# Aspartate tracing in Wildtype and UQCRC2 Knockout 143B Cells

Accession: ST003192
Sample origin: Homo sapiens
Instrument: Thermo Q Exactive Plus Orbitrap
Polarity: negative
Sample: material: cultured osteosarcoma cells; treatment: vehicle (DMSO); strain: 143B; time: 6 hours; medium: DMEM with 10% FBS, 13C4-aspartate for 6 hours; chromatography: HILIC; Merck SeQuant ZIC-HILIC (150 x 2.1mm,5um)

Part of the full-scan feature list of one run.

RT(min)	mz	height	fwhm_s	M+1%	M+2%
13.03	77.968	3.3e4	70	-	-
13.05	198.917	2.7e4	23	-	-
13.05	164.107	2.3e4	23	-	-
13.08	131.089	3.9e4	80	-	-
13.08	116.933	3.6e4	9	-	-
13.08	161.912	3.3e4	17	-	-
13.08	172.976	3.1e4	12	-	-
13.10	158.128	2.9e4	12	-	-
13.10	90.922	2.6e4	9	-	-
13.10	105.018	2.4e4	6	-	-
13.10	107.933	2.4e4	17	-	-
13.13	158.081	3.8e4	93	-	-
13.13	165.054	2.9e4	46	-	-
13.13	144.065	2.8e4	19	-	-
13.13	177.902	2.7e4	9	-	-
13.13	113.034	2.5e4	16	-	-
13.13	179.055	2.4e4	6	-	-
13.13	384.192	2.6e4	22	-	-
13.15	115.039	2.1e5	20	-	-
13.15	157.115	6.7e4	25	-	-
13.15	293.063	4.8e4	23	-	-
13.15	156.077	3.5e4	23	-	-
13.15	157.131	3.1e4	19	-	-
13.15	113.096	2.8e4	6	-	-
13.17	195.085	7.8e4	26	-	-
13.17	137.096	3.7e4	82	-	-
13.17	186.157	3.4e4	16	-	-
13.17	125.899	3.2e4	22	-	-
13.17	119.034	2.4e4	6	-	-
13.20	178.059	5.7e4	22	-	-
13.20	162.066	4.0e4	17	-	-
13.20	318.848	2.6e4	15	-	-
13.22	132.055	1.9e5	36	-	-
13.22	122.035	1.1e5	9	-	-
13.22	91.029	8.7e4	14	-	-
13.22	145.051	8.5e4	6	-	-
13.22	120.055	8.1e4	32	-	-
13.22	134.035	7.7e4	19	-	-
13.22	148.050	7.7e4	23	-	-
13.22	136.050	6.5e4	10	-	-
13.22	118.040	6.4e4	9	-	-
13.22	130.040	5.4e4	22	-	-
13.22	189.077	5.1e4	6	-	-
13.22	213.083	5.1e4	19	-	-
13.22	108.019	5.0e4	9	-	-
13.22	105.044	4.8e4	12	-	-
13.22	175.061	4.6e4	7	-	-
13.22	150.066	4.5e4	39	-	-
13.22	107.024	4.2e4	7	-	-
13.22	124.050	4.2e4	22	-	-
13.22	187.061	3.5e4	19	-	-
13.22	253.077	3.5e4	18	-	-
13.22	186.077	3.4e4	6	-	-
13.22	172.062	3.2e4	7	-	-
13.22	110.035	2.9e4	6	-	-
13.22	123.019	2.7e4	6	-	-
13.22	133.039	2.6e4	10	-	-
13.22	126.091	2.6e4	30	-	-
13.22	198.077	2.5e4	10	-	-
13.22	102.063	2.3e4	19	-	-
13.25	101.023	2.1e5	23	-	-
13.25	121.051	7.0e4	31	-	-
13.25	147.066	4.1e4	10	-	-
13.25	143.034	3.9e4	32	-	-
13.25	105.018	2.4e4	6	-	-
13.25	187.107	2.3e4	9	-	-
13.27	72.008	2.8e4	13	-	-
13.27	214.189	2.3e4	7	-	-
13.30	114.933	2.0e5	17	-	-
13.30	157.128	7.4e4	93	-	-
13.30	118.050	4.1e4	32	-	-
13.30	145.097	2.9e4	9	-	-
13.30	176.082	2.8e4	13	-	-
13.32	193.046	3.4e4	33	-	-
13.32	136.995	2.7e4	30	-	-
13.32	273.891	2.6e4	7	-	-
13.37	145.050	1.2e5	7	-	-
13.37	186.077	4.3e4	6	-	-
13.37	195.138	3.3e4	6	-	-
13.37	177.902	2.6e4	9	-	-
13.37	122.043	2.5e4	28	-	-
13.39	157.115	6.9e4	12	-	-
13.39	97.039	2.9e4	9	-	-
13.42	119.024	2.8e4	16	-	-
13.44	114.933	2.1e5	7	-	-
13.44	164.894	2.6e4	13	-	-
13.44	149.060	2.5e4	17	-	-
13.44	183.066	2.3e4	7	-	-
13.46	116.923	3.4e4	10	-	-
13.46	154.069	3.1e4	32	-	-
13.46	109.028	3.0e4	62	-	-
13.46	105.018	2.9e4	28	-	-
13.51	156.110	2.6e4	17	-	-
13.51	224.915	2.3e4	9	-	-
13.54	216.915	3.6e4	22	-	-
13.54	156.138	2.9e4	13	-	-
13.54	99.080	2.7e4	22	-	-
13.56	83.024	1.5e5	12	-	-
13.56	91.029	8.2e4	17	-	-
13.56	136.050	7.7e4	13	-	-
13.56	81.044	4.2e4	60	-	-
13.56	124.050	4.2e4	16	-	-
13.56	82.040	3.6e4	29	-	-
13.56	107.024	3.4e4	12	-	-
13.56	144.055	2.7e4	13	-	-
13.59	125.034	3.3e4	10	-	-
13.61	98.023	2.1e5	54	-	-
13.61	88.039	1.7e5	114	-	-
13.61	157.116	6.7e4	13	-	-
13.61	156.102	3.8e4	62	-	-
13.61	116.923	3.1e4	7	-	-
13.61	129.037	3.0e4	23	-	-
13.61	163.075	2.8e4	10	-	-
13.61	133.990	2.8e4	10	-	-
13.61	100.003	2.3e4	9	-	-
13.63	131.034	8.8e4	22	-	-
13.63	189.077	3.4e4	12	-	-
13.66	125.899	2.8e4	13	-	-
13.66	120.044	2.3e4	13	-	-
13.68	157.116	6.5e4	22	-	-
13.68	156.894	3.0e4	61	-	-
13.68	214.926	2.6e4	7	-	-
13.71	186.157	2.4e4	13	-	-
13.73	126.055	4.1e4	70	-	-
13.73	196.975	3.3e4	19	-	-
13.73	198.923	2.9e4	54	-	-
13.73	111.080	2.6e4	6	-	-
13.73	191.107	2.4e4	6	-	-
13.73	216.921	2.3e4	9	-	-
13.76	75.993	3.4e4	25	-	-
13.76	138.909	3.2e4	31	-	-
13.76	158.943	2.9e4	74	-	-
13.76	78.965	2.4e4	28	-	-
13.78	209.008	2.8e4	10	-	-
13.78	134.981	2.6e4	26	-	-
13.78	138.946	2.3e4	6	-	-
13.80	77.968	3.0e4	22	-	-
13.80	196.928	2.9e4	13	-	-
13.80	150.055	2.8e4	13	-	-
13.80	110.035	2.7e4	6	-	-
13.80	136.995	2.6e4	36	-	-
13.83	157.129	7.1e4	82	-	-
13.83	113.034	3.0e4	50	-	-
13.83	164.115	2.6e4	19	-	-
13.85	116.923	2.9e4	6	-	-
13.85	153.054	2.8e4	31	-	-
13.85	201.076	2.7e4	6	-	-
13.85	176.935	2.6e4	10	-	-
13.85	122.043	2.6e4	28	-	-
13.88	194.939	4.5e4	71	-	-
13.88	211.169	3.7e4	45	-	-
13.88	181.086	3.3e4	12	-	-
13.88	105.054	2.9e4	68	-	-
13.90	91.930	3.5e4	61	-	-
13.90	165.055	3.5e4	29	-	-
13.90	164.107	2.8e4	19	-	-
13.90	195.032	2.4e4	10	-	-
13.93	77.968	2.9e4	7	-	-
13.93	152.070	2.4e4	20	-	-
13.95	114.935	4.0e4	106	-	-
13.95	144.073	3.4e4	28	-	-
13.95	140.034	2.3e4	12	-	-
13.97	145.051	1.3e5	9	-	-
13.97	148.050	1.0e5	9	-	-
13.97	136.050	9.5e4	7	-	-
13.97	122.035	9.4e4	7	-	-
13.97	134.035	8.6e4	13	-	-
13.97	118.040	7.9e4	9	-	-
13.97	130.040	7.5e4	12	-	-
13.97	121.051	7.4e4	12	-	-
13.97	124.050	6.4e4	7	-	-
13.97	133.051	5.9e4	10	-	-
13.97	107.024	5.6e4	6	-	-
13.97	175.061	5.3e4	15	-	-
13.97	162.066	4.3e4	10	-	-
13.97	125.034	4.0e4	13	-	-
13.97	177.077	3.9e4	9	-	-
13.97	189.077	3.6e4	12	-	-
13.97	160.050	3.5e4	12	-	-
13.97	168.910	3.2e4	35	-	-
13.97	97.039	3.2e4	23	-	-
13.97	198.077	3.0e4	6	-	-
13.97	149.046	2.8e4	7	-	-
13.97	93.008	2.8e4	6	-	-
13.97	151.050	2.5e4	6	-	-
14.00	186.077	4.6e4	13	-	-
14.00	150.001	3.5e4	140	-	-
14.00	133.086	3.5e4	48	-	-
14.00	179.070	2.6e4	10	-	-
14.02	108.020	3.6e4	17	-	-
14.02	115.002	3.3e4	25	-	-
14.02	129.037	3.1e4	32	-	-
14.02	156.102	3.0e4	9	-	-
14.02	149.060	2.8e4	19	-	-
14.02	134.981	2.5e4	35	-	-
14.05	157.115	6.8e4	16	-	-
14.05	197.154	3.7e4	151	-	-
14.05	177.091	2.5e4	6	-	-
14.05	78.965	2.4e4	16	-	-
14.07	94.992	1.9e5	96	-	-
14.07	176.935	2.5e4	10	-	-
14.07	198.112	2.4e4	9	-	-
14.12	157.116	6.0e4	19	-	-
14.12	144.073	3.7e4	141	-	-
14.12	88.003	3.6e4	70	-	-
14.12	111.080	2.8e4	10	-	-
14.14	186.157	2.8e4	22	-	-
14.17	172.097	2.5e4	26	-	-
14.19	94.992	2.0e5	19	-	-
14.19	99.924	1.8e5	82	-	-
14.19	112.936	1.2e5	20	-	-
14.19	83.049	4.4e4	112	-	-
14.19	105.054	3.0e4	6	-	-
14.19	146.045	2.8e4	13	-	-
14.19	133.990	2.7e4	15	-	-
14.19	164.107	2.7e4	15	-	-
14.19	97.064	2.6e4	23	-	-
14.19	100.003	2.5e4	9	-	-
14.22	145.050	2.1e5	4	-	-
14.22	148.050	1.5e5	6	-	-
14.22	122.035	1.5e5	6	-	-
14.22	91.029	1.3e5	6	-	-
14.22	163.061	1.3e5	6	-	-
14.22	120.055	1.2e5	6	-	-
14.22	136.050	1.2e5	4	-	-
14.22	118.040	1.1e5	4	-	-
14.22	121.051	1.1e5	4	-	-
14.22	150.066	8.7e4	6	-	-
14.22	216.915	3.7e4	45	-	-
14.22	158.943	3.0e4	28	-	-
14.22	228.088	2.3e4	6	-	-
14.22	126.018	2.3e4	6	-	-
14.24	125.899	3.5e4	12	-	-
14.24	216.928	3.2e4	13	-	-
14.24	139.006	2.8e4	28	-	-
14.24	156.138	2.7e4	20	-	-
14.27	157.116	7.1e4	15	-	-
14.29	198.113	2.9e4	7	-	-
14.29	72.008	2.6e4	20	-	-
14.29	214.858	2.4e4	12	-	-
14.29	187.107	2.3e4	9	-	-
14.31	164.115	3.5e4	42	-	-
14.31	75.993	3.1e4	36	-	-
14.31	158.128	3.1e4	6	-	-
14.31	179.070	2.8e4	9	-	-
14.31	120.044	2.5e4	26	-	-
14.31	137.890	2.4e4	6	-	-
14.34	109.028	3.2e4	64	-	-
14.34	143.034	3.1e4	16	-	-
14.34	116.932	2.9e4	6	-	-
14.34	149.060	2.8e4	25	-	-
14.34	105.054	2.8e4	12	-	-
14.36	156.102	3.3e4	48	-	-
14.36	136.995	2.7e4	15	-	-
14.36	186.084	2.5e4	10	-	-
14.39	157.117	4.8e4	12	-	-
14.39	184.097	3.0e4	51	-	-
14.41	122.035	1.9e5	4	-	-
14.41	148.050	1.8e5	6	-	-
14.41	136.050	1.6e5	6	-	-
14.41	131.034	1.5e5	7	-	-
14.41	91.029	1.4e5	6	-	-
14.41	121.051	1.4e5	6	-	-
14.41	134.035	1.4e5	6	-	-
14.41	133.051	9.5e4	4	-	-
14.41	118.040	9.3e4	6	-	-
14.41	105.044	9.1e4	6	-	-
14.41	130.040	8.8e4	4	-	-
14.41	81.044	7.2e4	10	-	-
14.41	125.034	7.1e4	6	-	-
14.41	187.061	5.6e4	7	-	-
14.41	99.019	5.5e4	13	-	-
14.41	179.055	3.1e4	7	-	-
14.41	151.050	3.1e4	6	-	-
14.41	97.039	3.1e4	10	-	-
14.41	228.088	2.7e4	4	-	-
14.41	183.066	2.6e4	9	-	-
14.41	127.050	2.6e4	9	-	-
14.41	126.030	2.6e4	19	-	-
14.41	122.043	2.5e4	16	-	-
14.41	100.003	2.5e4	10	-	-
14.44	168.910	3.0e4	25	-	-
14.44	84.008	2.8e4	73	-	-
14.46	216.928	2.9e4	7	-	-
14.46	165.055	2.7e4	22	-	-
14.48	108.020	3.6e4	12	-	-
14.51	116.931	3.1e4	15	-	-
14.51	88.003	2.8e4	12	-	-
14.51	196.928	2.7e4	9	-	-
14.53	198.113	2.7e4	7	-	-
14.53	166.086	2.6e4	10	-	-
14.56	173.045	2.5e4	12	-	-
14.58	143.034	3.0e4	18	-	-
14.58	115.002	3.0e4	36	-	-
14.58	201.077	3.0e4	9	-	-
14.58	156.138	2.6e4	18	-	-
14.58	116.938	2.4e4	7	-	-
14.61	77.968	3.7e4	38	-	-
14.61	186.157	2.7e4	55	-	-
14.61	165.054	2.5e4	6	-	-
14.61	139.006	2.4e4	19	-	-
14.63	157.115	7.3e4	9	-	-
14.63	195.138	3.4e4	50	-	-
14.63	133.065	3.1e4	25	-	-
14.63	156.894	3.0e4	20	-	-
14.63	201.149	2.9e4	10	-	-
14.66	116.923	4.1e4	19	-	-
14.66	152.070	3.2e4	69	-	-
14.66	261.149	2.3e4	4	-	-
14.68	123.080	3.9e4	125	-	-
14.68	181.086	3.7e4	99	-	-
14.68	97.064	2.8e4	20	-	-
14.68	130.058	2.7e4	13	-	-
14.68	198.923	2.5e4	6	-	-
14.70	157.116	6.9e4	15	-	-
14.70	108.020	6.0e4	18	-	-
14.70	183.066	3.8e4	15	-	-
14.70	216.928	2.5e4	6	-	-
14.73	131.089	4.0e4	26	-	-
14.73	158.943	2.9e4	34	-	-
14.73	149.060	2.8e4	15	-	-
14.73	140.034	2.6e4	31	-	-
14.73	159.892	2.4e4	9	-	-
14.75	121.051	1.2e5	7	-	-
14.75	84.008	3.0e4	17	-	-
14.75	164.045	2.9e4	9	-	-
14.75	126.030	2.8e4	7	-	-
14.75	122.043	2.4e4	12	-	-
14.78	157.128	7.3e4	55	-	-
14.78	116.932	3.9e4	15	-	-
14.78	146.035	3.8e4	12	-	-
14.78	123.019	3.7e4	7	-	-
14.78	77.968	2.9e4	20	-	-
14.78	176.935	2.9e4	6	-	-
14.78	133.984	2.7e4	10	-	-
14.78	100.003	2.7e4	15	-	-
14.78	78.965	2.3e4	12	-	-
14.80	237.134	2.9e4	15	-	-
14.80	99.080	2.4e4	28	-	-
14.83	178.883	2.8e4	17	-	-
14.83	179.070	2.3e4	6	-	-
14.85	157.116	7.4e4	13	-	-
14.85	91.930	3.0e4	47	-	-
14.85	105.934	2.7e4	36	-	-
14.87	131.034	2.0e5	6	-	-
14.87	88.039	1.6e5	29	-	-
14.87	108.019	1.1e5	6	-	-
14.87	186.077	1.1e5	12	-	-
14.87	147.066	1.1e5	19	-	-
14.87	149.046	8.3e4	13	-	-
14.87	146.071	8.0e4	6	-	-
14.87	144.055	7.9e4	10	-	-
14.87	110.035	7.9e4	9	-	-
14.87	198.077	5.9e4	12	-	-
14.87	139.050	4.8e4	12	-	-
14.87	201.077	4.2e4	19	-	-
14.87	225.088	3.9e4	4	-	-
14.87	183.066	3.7e4	9	-	-
14.87	127.050	3.7e4	42	-	-
14.87	232.083	3.6e4	4	-	-
14.87	228.088	3.5e4	6	-	-
14.87	133.086	3.3e4	45	-	-
14.87	241.084	2.8e4	6	-	-
14.87	255.100	2.7e4	35	-	-
14.87	150.055	2.6e4	22	-	-
14.87	230.068	2.4e4	6	-	-
14.87	154.050	2.3e4	7	-	-
14.90	145.061	4.7e4	38	-	-
14.90	137.890	3.8e4	31	-	-
14.90	120.044	2.6e4	15	-	-
14.90	195.102	2.5e4	9	-	-
14.92	136.039	4.3e4	265	-	-
14.92	143.034	3.3e4	23	-	-
14.92	126.055	3.0e4	17	-	-
14.92	164.115	2.5e4	17	-	-
14.92	97.064	2.3e4	13	-	-
14.95	149.060	2.5e4	16	-	-
14.97	129.037	3.0e4	16	-	-
14.97	138.055	2.4e4	13	-	-
15.00	189.077	5.2e4	13	-	-
15.00	153.054	3.1e4	63	-	-
15.00	88.003	2.8e4	34	-	-
15.00	130.058	2.7e4	17	-	-
15.00	133.984	2.7e4	12	-	-
15.00	214.188	2.6e4	17	-	-
15.00	194.914	2.5e4	10	-	-
15.02	116.931	4.0e4	19	-	-
15.02	206.046	3.0e4	19	-	-
15.02	151.050	2.4e4	7	-	-
15.02	223.133	2.3e4	4	-	-
15.04	122.966	2.9e4	12	-	-
15.04	111.080	2.6e4	23	-	-
15.04	139.006	2.4e4	12	-	-
15.07	116.070	2.1e5	6	-	-
15.07	98.023	1.9e5	9	-	-
15.07	215.128	4.0e4	74	-	-
15.07	168.910	3.3e4	36	-	-
15.09	157.115	6.8e4	28	-	-
15.17	116.932	3.4e4	13	-	-
15.17	144.065	3.3e4	36	-	-
